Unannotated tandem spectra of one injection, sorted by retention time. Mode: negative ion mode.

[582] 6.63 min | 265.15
265.15 100

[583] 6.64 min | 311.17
175.48 12
198.03 10
311.15 8
311.17 100

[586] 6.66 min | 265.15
126.90 10
265.15 100

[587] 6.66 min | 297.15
183.01 18
297.15 100

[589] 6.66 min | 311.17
197.03 21
311.17 100

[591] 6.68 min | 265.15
265.15 100

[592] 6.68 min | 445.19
126.90 100

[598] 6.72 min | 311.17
311.17 100

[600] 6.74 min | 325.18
325.18 100

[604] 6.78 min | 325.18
325.16 11
325.18 100

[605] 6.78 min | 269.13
223.21 38
269.13 53
269.15 12
269.21 100

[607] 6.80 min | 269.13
103.21 8
223.21 30
225.22 7
269.13 41
269.21 100

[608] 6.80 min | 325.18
197.03 8
325.19 100

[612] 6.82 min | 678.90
126.90 100
325.18 23
598.95 31
600.94 26
676.91 32
678.91 52

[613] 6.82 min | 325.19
197.03 5
325.18 100

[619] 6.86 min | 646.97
126.90 33
531.03 20
565.01 12
567.01 14
573.02 12
577.02 12
584.99 12
644.98 18
646.97 100

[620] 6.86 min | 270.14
225.22 57
270.14 100

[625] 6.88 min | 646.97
126.90 51
495.06 15
567.01 23
568.03 13
569.02 18
575.02 17
611.00 42
612.00 16
644.98 25
646.97 100

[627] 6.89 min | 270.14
252.20 100

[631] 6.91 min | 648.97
126.91 26
385.13 12
461.08 12
567.02 27
569.01 16
575.01 18
577.02 16
613.00 35
646.97 33
648.97 100

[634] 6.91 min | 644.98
126.90 85
311.17 53
531.04 32
565.02 46
583.30 30
609.00 63
610.99 44
644.97 100

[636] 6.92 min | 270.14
269.21 99
270.14 100

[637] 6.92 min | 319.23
149.10 94
167.11 100

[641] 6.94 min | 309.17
183.01 10
184.02 8
309.18 100

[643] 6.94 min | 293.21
113.10 34
167.11 34
195.14 50
221.16 32
293.21 100

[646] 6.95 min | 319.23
167.11 100

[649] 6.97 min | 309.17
309.18 100

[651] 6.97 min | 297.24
183.14 80
279.23 33
297.24 100

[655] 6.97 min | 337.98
114.93 100

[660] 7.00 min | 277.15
277.15 100
277.17 84

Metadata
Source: Asparagopsis taxiformis
Mass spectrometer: Bruker timsTOF
Preparation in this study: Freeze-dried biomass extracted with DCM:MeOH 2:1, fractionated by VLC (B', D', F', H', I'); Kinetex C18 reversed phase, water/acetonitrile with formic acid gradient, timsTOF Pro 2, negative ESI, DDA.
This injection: material: gametophyte thalli; time: Winter; sampling year: 2022; site: Bat galim; chromatography: Reversed phase; Phenomenex Kinetex C18 (50 x 2.1mm,1.7um)
Dataset: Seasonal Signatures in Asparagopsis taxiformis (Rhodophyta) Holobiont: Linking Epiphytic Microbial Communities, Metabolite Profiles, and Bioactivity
